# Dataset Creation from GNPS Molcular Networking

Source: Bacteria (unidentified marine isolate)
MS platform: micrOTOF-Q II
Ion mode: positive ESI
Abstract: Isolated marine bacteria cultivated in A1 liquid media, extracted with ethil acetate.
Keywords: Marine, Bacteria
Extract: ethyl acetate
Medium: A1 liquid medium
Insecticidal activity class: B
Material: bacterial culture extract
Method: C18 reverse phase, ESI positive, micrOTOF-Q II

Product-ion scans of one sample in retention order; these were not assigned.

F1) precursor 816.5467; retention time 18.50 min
426.2595 | 100;
285.2442 | 70;
427.2616 | 38;
286.2494 | 24;
428.2579 | 7;
508.3623 | 4;
466.2850 | 4;
448.2307 | 4;
430.2521 | 3;
400.3309 | 3;
452.2120 | 3;
471.2366 | 3;
484.1849 | 3;
431.0288 | 3

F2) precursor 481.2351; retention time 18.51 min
345.1840 | 100;
320.1381 | 11;
346.1817 | 10;
280.2276 | 10;
261.1295 | 8;
347.1647 | 6;
335.1327 | 6;
399.1248 | 6;
463.2388 | 6;
479.2752 | 6;
130.0625 | 5;
317.1434 | 5;
363.1109 | 5;
464.1313 | 5

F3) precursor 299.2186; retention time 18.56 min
95.0764 | 100;
91.0528 | 78;
109.1177 | 77;
263.2553 | 66;
109.0647 | 64;
119.0683 | 59;
121.1003 | 52;
266.1040 | 51;
92.0424 | 45;
100.0910 | 39;
284.1899 | 39;
107.0809 | 38;
265.2082 | 36;
127.1061 | 30

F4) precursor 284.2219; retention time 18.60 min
91.0520 | 100;
266.1193 | 43;
126.0524 | 30;
111.0735 | 26;
132.0372 | 23;
107.0838 | 22;
268.2516 | 20;
109.1264 | 16;
269.1027 | 14;
133.1724 | 9;
132.9779 | 5

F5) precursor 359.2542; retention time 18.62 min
341.2376 | 100;
284.2208 | 37;
266.2080 | 21;
342.2439 | 21;
256.2228 | 13;
285.2146 | 6;
95.0802 | 5;
109.1038 | 4;
343.2403 | 4;
267.2122 | 4;
105.0689 | 4;
297.2097 | 4;
340.2023 | 3;
257.2269 | 3

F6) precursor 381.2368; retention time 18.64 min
381.2343 | 100;
98.0920 | 35;
364.2905 | 4;
99.0951 | 3;
126.1213 | 3;
110.0648 | 3;
277.0849 | 3;
379.3182 | 2;
307.1987 | 2;
310.1302 | 2;
306.1926 | 2;
105.0708 | 2;
159.1246 | 2;
109.0866 | 2

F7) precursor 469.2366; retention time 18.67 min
469.2375 | 100;
373.2717 | 5;
355.2632 | 4;
467.2661 | 3;
353.1545 | 3;
285.2376 | 2;
392.1817 | 2;
435.1829 | 2;
467.3634 | 2;
334.1329 | 2;
330.0992 | 1;
415.3106 | 1;
453.1737 | 1;
298.0899 | 1

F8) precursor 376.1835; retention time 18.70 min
120.0425 | 100;
279.0714 | 55;
284.2157 | 50;
341.2307 | 48;
358.1915 | 46;
360.1649 | 38;
374.2903 | 38;
95.0788 | 34;
105.0558 | 34;
148.0315 | 30;
356.2830 | 30;
108.0978 | 30;
116.0440 | 30;
290.1324 | 30

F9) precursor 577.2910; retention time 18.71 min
305.2245 | 100;
287.2157 | 42;
306.2268 | 20;
557.2368 | 10;
109.1058 | 7;
543.2566 | 6;
575.3066 | 6;
542.3880 | 5;
269.1997 | 5;
558.2479 | 5;
560.2528 | 5;
414.2831 | 4;
273.1756 | 4;
327.1988 | 4

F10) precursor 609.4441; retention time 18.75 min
305.2239 | 100;
287.2129 | 54;
306.2265 | 19;
288.2157 | 9;
109.1014 | 7;
111.1164 | 2;
307.2288 | 2

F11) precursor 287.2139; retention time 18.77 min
287.2161 | 100;
269.2012 | 44;
285.1335 | 28;
270.1233 | 25;
153.0888 | 19;
109.0930 | 17;
116.1038 | 17;
160.1038 | 17;
115.0533 | 16;
285.2515 | 15;
272.1407 | 10;
130.0127 | 6;
107.0850 | 4

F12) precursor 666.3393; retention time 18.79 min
359.1672 | 100;
345.1534 | 79;
459.2207 | 62;
373.1860 | 56;
477.2338 | 42;
445.2053 | 36;
563.2684 | 30;
545.2553 | 29;
377.1834 | 26;
273.1330 | 25;
341.1589 | 23;
391.1944 | 21;
564.2712 | 19;
287.1636 | 18

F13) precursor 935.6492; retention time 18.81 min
327.2026 | 100;
328.2081 | 75;
632.4200 | 50;
633.4242 | 39;
329.2069 | 16;
631.4164 | 13;
634.4427 | 8;
495.1453 | 6;
633.6060 | 5;
454.2384 | 5;
478.3271 | 4;
335.1921 | 4;
328.3546 | 4;
532.3676 | 4

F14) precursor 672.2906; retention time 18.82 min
672.2898 | 100;
295.1143 | 13;
309.1317 | 6;
395.1606 | 5;
381.1487 | 5;
305.2269 | 5;
281.0973 | 4;
485.1906 | 3;
287.2068 | 3;
313.1282 | 3;
299.1074 | 3;
296.1212 | 2;
481.2012 | 2;
327.2044 | 2

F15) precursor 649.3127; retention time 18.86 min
327.2081 | 100;
287.2115 | 44;
305.2166 | 42;
359.1621 | 40;
304.2515 | 34;
273.1357 | 32;
347.2276 | 31;
101.0563 | 28;
285.2430 | 25;
343.1826 | 22;
344.1788 | 21;
328.1938 | 19;
360.1705 | 19;
487.2884 | 19

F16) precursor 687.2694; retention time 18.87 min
305.2165 | 100;
384.2187 | 69;
381.2723 | 66;
367.1371 | 65;
426.2628 | 59;
685.2734 | 55;
327.2038 | 52;
391.2583 | 43;
383.1619 | 43;
667.3215 | 43;
285.1029 | 39;
476.2397 | 39;
418.1709 | 38;
549.2348 | 38

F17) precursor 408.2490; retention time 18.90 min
105.0809 | 100;
392.2108 | 71;
340.1898 | 56;
127.1144 | 51;
121.0665 | 50;
130.0653 | 48;
391.2244 | 47;
254.0779 | 45;
120.0442 | 43;
132.0652 | 42;
330.1938 | 42;
365.1816 | 42;
389.2802 | 42;
97.0259 | 41

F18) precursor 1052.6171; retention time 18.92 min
426.2607 | 100;
285.2421 | 26;
427.2670 | 20;
408.2577 | 6;
428.2665 | 4;
286.2472 | 4;
448.2448 | 3;
1052.6111 | 2;
365.2192 | 2

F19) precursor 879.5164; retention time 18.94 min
313.2333 | 100;
454.2587 | 80;
455.2550 | 66;
426.2673 | 64;
314.2417 | 47;
427.2613 | 31;
285.2450 | 25;
456.2635 | 24;
315.2385 | 22;
428.2625 | 14;
305.2208 | 13;
405.1969 | 13;
429.2625 | 9;
409.2547 | 8

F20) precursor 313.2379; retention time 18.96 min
279.2290 | 100;
296.2810 | 64;
313.2390 | 43;
107.0798 | 41;
277.2161 | 35;
297.2473 | 30;
105.0723 | 29;
262.2268 | 28;
97.0602 | 27;
109.1127 | 27;
254.1574 | 24;
280.2110 | 23;
270.1756 | 21;
123.0984 | 21

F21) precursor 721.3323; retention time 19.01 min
345.1543 | 100;
359.1688 | 55;
431.1940 | 39;
445.2039 | 38;
327.1422 | 30;
341.1553 | 23;
531.2369 | 20;
549.2507 | 19;
377.1746 | 19;
277.1274 | 18;
463.2142 | 17;
346.1527 | 16;
446.2088 | 15;
427.1983 | 15

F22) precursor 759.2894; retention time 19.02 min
759.2808 | 100;
426.2497 | 1;
448.2513 | 1;
547.3493 | 1

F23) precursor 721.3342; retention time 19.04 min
345.1545 | 100;
359.1675 | 73;
445.2039 | 64;
341.1569 | 45;
431.1861 | 45;
327.1387 | 29;
531.2355 | 24;
549.2515 | 22;
363.1607 | 21;
463.2184 | 18;
346.1554 | 18;
360.1690 | 17;
377.1823 | 17;
273.1299 | 17

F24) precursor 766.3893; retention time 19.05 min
766.3810 | 100;
431.1906 | 8;
445.1976 | 7;
317.0968 | 6;
327.1408 | 5;
341.1557 | 5;
721.3204 | 5;
359.1787 | 4;
635.2872 | 4;
463.2125 | 4;
345.1579 | 4;
426.2539 | 4;
303.0786 | 3;
532.2431 | 3

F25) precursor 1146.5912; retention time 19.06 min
285.2407 | 100;
426.2585 | 94;
502.2956 | 53;
1146.5763 | 47;
408.2468 | 25;
286.2424 | 18;
427.2631 | 17;
365.2012 | 11;
503.2948 | 10;
409.2567 | 8;
431.2156 | 6;
428.2511 | 4;
524.3016 | 4;
287.2444 | 3

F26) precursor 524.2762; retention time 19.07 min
524.2694 | 100;
431.2137 | 73;
120.0766 | 73;
370.1409 | 35;
285.2408 | 31;
121.0822 | 20;
352.1231 | 20;
506.2056 | 16;
91.0511 | 16;
113.0483 | 15;
504.2255 | 13;
387.2045 | 12;
327.1169 | 11;
508.3018 | 11

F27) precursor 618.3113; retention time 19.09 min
299.2580 | 100;
518.2863 | 49;
519.2858 | 25;
616.4531 | 17;
300.2587 | 17;
320.0557 | 11;
291.2161 | 10;
117.0891 | 10;
600.4341 | 9;
599.4238 | 8;
349.2645 | 7;
305.2264 | 6;
322.0523 | 6;
276.0784 | 6

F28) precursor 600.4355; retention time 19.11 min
600.4271 | 100;
582.3365 | 23;
348.1084 | 18;
356.1079 | 17;
157.1239 | 16;
310.0206 | 15;
581.1979 | 14;
117.0784 | 13;
450.1561 | 13;
583.4107 | 13;
361.0701 | 12;
99.0799 | 12;
392.1111 | 12;
319.1626 | 12

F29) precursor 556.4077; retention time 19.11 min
399.1149 | 100;
396.1239 | 89;
414.1375 | 87;
397.1485 | 56;
520.3166 | 55;
121.0975 | 54;
371.1433 | 51;
285.2500 | 49;
348.1189 | 46;
411.1213 | 40;
345.0906 | 39;
412.1033 | 39;
535.3506 | 39;
541.1590 | 37

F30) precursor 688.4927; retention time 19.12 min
688.4873 | 100;
657.1900 | 12;
287.0752 | 11;
399.2537 | 9;
497.3277 | 8;
445.1761 | 8;
364.1387 | 8;
550.2357 | 8;
335.2256 | 7;
361.0922 | 7;
669.2789 | 7;
686.3081 | 7;
668.2991 | 7;
670.3728 | 7
